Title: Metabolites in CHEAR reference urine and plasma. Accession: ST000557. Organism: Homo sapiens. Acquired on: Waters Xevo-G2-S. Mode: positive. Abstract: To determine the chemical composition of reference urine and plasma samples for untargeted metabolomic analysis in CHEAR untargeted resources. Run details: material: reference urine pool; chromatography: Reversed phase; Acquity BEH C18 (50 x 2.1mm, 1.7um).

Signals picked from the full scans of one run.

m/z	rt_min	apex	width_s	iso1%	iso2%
242.303	0.14	7.7e1	8	-	-
103.953	0.17	4.5e1	9	-	-
184.986	0.21	1.5e2	18	-	-
279.111	0.21	8.7e1	9	-	-
131.535	0.22	1.9e2	14	-	-
146.991	0.22	9.2e1	5	-	-
146.973	0.22	7.7e1	11	-	-
565.555	0.24	4.2e1	7	-	-
693.997	0.26	3.6e1	8	-	-
131.545	0.28	1.0e2	6	-	-
132.527	0.28	5.8e1	10	-	-
537.571	0.29	7.0e1	6	-	-
722.512	0.29	2.4e1	5	-	-
111.028	0.31	1.0e2	18	-	-
242.298	0.31	6.6e1	6	-	-
194.121	0.31	2.2e1	8	-	-
141.987	0.33	1.8e2	13	-	-
111.015	0.35	1.5e2	8	-	-
537.547	0.35	7.0e1	11	-	-
606.442	0.35	4.3e1	9	-	-
279.074	0.35	4.1e1	6	-	-
144.980	0.38	1.9e2	12	-	-
102.130	0.38	1.4e2	11	-	-
286.908	0.38	4.1e1	5	-	-
145.993	0.40	4.0e1	10	-	-
146.987	0.42	9.4e1	9	-	-
111.023	0.42	7.8e1	9	-	-
186.993	0.42	4.0e1	6	-	-
139.992	0.43	1.9e2	10	-	-
186.981	0.43	6.3e1	8	-	-
112.026	0.43	5.9e1	7	-	-
664.975	0.43	4.7e1	7	-	-
642.475	0.43	3.7e1	12	-	-
131.524	0.43	1.9e1	9	-	-
141.995	0.47	6.0e1	9	-	-
664.418	0.48	1.4e2	5	-	-
664.462	0.50	1.6e2	4	-	-
664.440	0.50	1.5e2	7	-	-
664.481	0.50	1.5e2	7	-	-
144.988	0.50	1.3e2	7	-	-
242.288	0.53	1.4e2	10	-	-
131.532	0.67	1.1e2	5	-	-
111.029	0.67	8.9e1	4	-	-
131.539	0.69	7.3e1	13	-	-
271.150	0.71	1.9e2	5	-	-
267.136	0.72	9.5e1	5	-	-
751.542	0.76	1.4e2	4	-	-
247.094	0.76	1.3e2	6	-	-
476.294	0.78	1.2e2	6	-	-
266.109	0.79	1.8e2	5	-	-
867.615	0.79	7.3e1	8	-	-
279.120	0.81	1.6e2	3	-	-
130.042	0.81	8.3e1	6	-	-
664.449	0.81	5.4e1	7	-	-
476.319	0.83	8.8e1	7	-	-
243.129	0.83	8.1e1	7	-	-
565.569	0.84	1.3e2	11	-	-
723.013	0.84	6.9e1	9	-	-
520.373	0.84	6.8e1	8	-	-
810.055	0.84	4.4e1	9	-	-
279.112	0.86	1.3e2	6	-	-
139.989	0.86	1.3e2	9	-	-
641.470	0.89	5.4e1	5	-	-
665.491	0.91	3.9e1	8	-	-
593.592	0.91	2.6e1	6	-	-
139.985	0.93	9.9e1	24	-	-
751.516	0.93	4.5e1	9	-	-
280.097	0.97	3.8e1	7	-	-
141.985	1.00	1.1e2	7	-	-
131.538	1.00	8.9e1	4	-	-
184.999	1.00	7.6e1	6	-	-
614.393	1.00	5.4e1	8	-	-
926.187	1.02	4.1e1	9	-	-
139.993	1.03	1.1e2	9	-	-
839.655	1.03	2.2e1	9	-	-
598.443	1.05	3.4e1	11	-	-
305.169	1.07	1.1e2	5	-	-
181.078	1.07	4.7e1	14	-	-
537.555	1.07	3.7e1	7	-	-
131.535	1.08	1.1e2	10	-	-
130.055	1.08	1.1e2	9	-	-
111.025	1.08	9.6e1	5	-	-
111.018	1.08	6.0e1	10	-	-
287.108	1.10	6.5e1	11	-	-
520.334	1.10	4.6e1	7	-	-
838.618	1.14	5.1e1	5	-	-
266.140	1.14	4.3e1	6	-	-
146.985	1.15	1.6e2	5	-	-
279.092	1.15	1.1e2	14	-	-
694.001	1.15	6.9e1	4	-	-
122.107	1.15	5.9e1	6	-	-
642.452	1.15	2.7e1	8	-	-
130.051	1.19	1.3e2	8	-	-
122.096	1.19	1.2e2	10	-	-
388.268	1.19	4.1e1	14	-	-
510.401	1.19	3.9e1	10	-	-
554.413	1.19	3.9e1	7	-	-
304.352	1.19	3.5e1	9	-	-
310.180	1.19	3.4e1	6	-	-
835.900	1.19	2.5e1	10	-	-
141.988	1.20	8.8e1	8	-	-
167.087	1.20	6.2e1	9	-	-
672.454	1.20	2.4e1	6	-	-
925.655	1.20	1.8e1	6	-	-
867.594	1.22	4.0e1	7	-	-
265.142	1.24	1.2e2	8	-	-
693.474	1.24	3.5e1	9	-	-
112.017	1.25	4.3e1	12	-	-
693.446	1.25	3.7e1	9	-	-
116.245	1.28	2.2e1	6	-	-
344.222	1.29	4.4e1	6	-	-
146.982	1.33	1.9e2	6	-	-
565.565	1.33	2.2e1	12	-	-
139.984	1.34	8.5e1	3	-	-
265.097	1.34	7.8e1	8	-	-
264.205	1.36	1.5e2	9	-	-
232.166	1.36	2.3e1	7	-	-
926.689	1.38	2.5e1	7	-	-
130.159	1.39	9.4e1	6	-	-
130.054	1.39	8.0e1	7	-	-
108.083	1.39	6.8e1	12	-	-
279.107	1.39	3.7e1	10	-	-
103.951	1.41	5.3e1	13	-	-
206.086	1.41	3.6e1	5	-	-
287.102	1.41	2.9e1	6	-	-
954.670	1.41	2.2e1	8	-	-
95.071	1.43	9.2e1	9	-	-
325.180	1.43	5.7e1	4	-	-
119.062	1.44	3.4e1	8	-	-
131.526	1.44	1.8e1	7	-	-
388.260	1.46	1.7e2	6	-	-
432.301	1.46	9.3e1	10	-	-
141.988	1.48	5.0e1	8	-	-
111.018	1.50	1.6e2	8	-	-
144.993	1.50	7.1e1	9	-	-
925.693	1.50	3.6e1	10	-	-
809.582	1.51	3.8e1	8	-	-
103.956	1.55	2.0e2	4	-	-
139.995	1.55	1.2e2	8	-	-
184.987	1.55	1.2e2	6	-	-
131.543	1.55	9.2e1	7	-	-
116.113	1.56	1.3e2	9	-	-
131.538	1.56	1.2e2	7	-	-
111.527	1.56	5.3e1	7	-	-
201.120	1.58	2.0e2	11	-	-
432.273	1.58	1.4e2	9	-	-
184.993	1.58	1.1e2	9	-	-
184.979	1.58	1.0e2	5	-	-
130.163	1.58	9.5e1	14	-	-
662.146	1.58	9.3e1	13	-	-
304.160	1.58	6.5e1	6	-	-
700.832	1.58	5.2e1	9	-	-
131.534	1.60	1.3e2	9	-	-
896.658	1.60	9.9e1	7	-	-
780.550	1.60	7.9e1	12	-	-
304.151	1.60	6.9e1	8	-	-
751.534	1.62	1.5e2	9	-	-
132.532	1.62	8.5e1	6	-	-
556.357	1.62	3.8e1	10	-	-
287.087	1.62	3.6e1	7	-	-
643.142	1.62	3.6e1	9	-	-
520.335	1.64	1.6e2	7	-	-
146.976	1.64	1.5e2	7	-	-
402.261	1.64	1.0e2	8	-	-
664.964	1.64	7.5e1	10	-	-
141.989	1.64	7.3e1	11	-	-
363.160	1.64	3.9e1	9	-	-
780.561	1.65	9.4e1	14	-	-
758.568	1.65	7.9e1	8	-	-
131.526	1.65	7.4e1	9	-	-
124.096	1.65	5.7e1	7	-	-
186.137	1.67	9.2e1	9	-	-
206.095	1.67	9.2e1	10	-	-
608.371	1.67	8.6e1	8	-	-
182.133	1.67	6.0e1	5	-	-
752.044	1.67	5.8e1	5	-	-
606.447	1.67	5.4e1	10	-	-
693.512	1.69	1.3e2	7	-	-
664.438	1.69	5.2e1	9	-	-
118.069	1.70	1.7e2	5	-	-
693.493	1.70	1.3e2	8	-	-
534.291	1.70	1.1e2	8	-	-
494.831	1.70	7.3e1	9	-	-
341.188	1.70	5.5e1	9	-	-
494.809	1.72	1.2e2	10	-	-
722.516	1.72	9.2e1	5	-	-
565.589	1.72	9.1e1	10	-	-
280.082	1.72	8.0e1	10	-	-
720.165	1.72	6.3e1	5	-	-
84.044	1.74	1.5e2	9	-	-
221.020	1.74	1.1e2	9	-	-
315.223	1.74	7.8e1	10	-	-
174.092	1.74	5.6e1	9	-	-
205.088	1.75	1.5e2	6	-	-
250.187	1.75	7.5e1	8	-	-
416.237	1.77	1.5e2	4	-	-
124.086	1.77	1.2e2	12	-	-
129.067	1.79	1.8e2	5	-	-
307.182	1.79	1.2e2	9	-	-
144.062	1.79	1.1e2	4	-	-
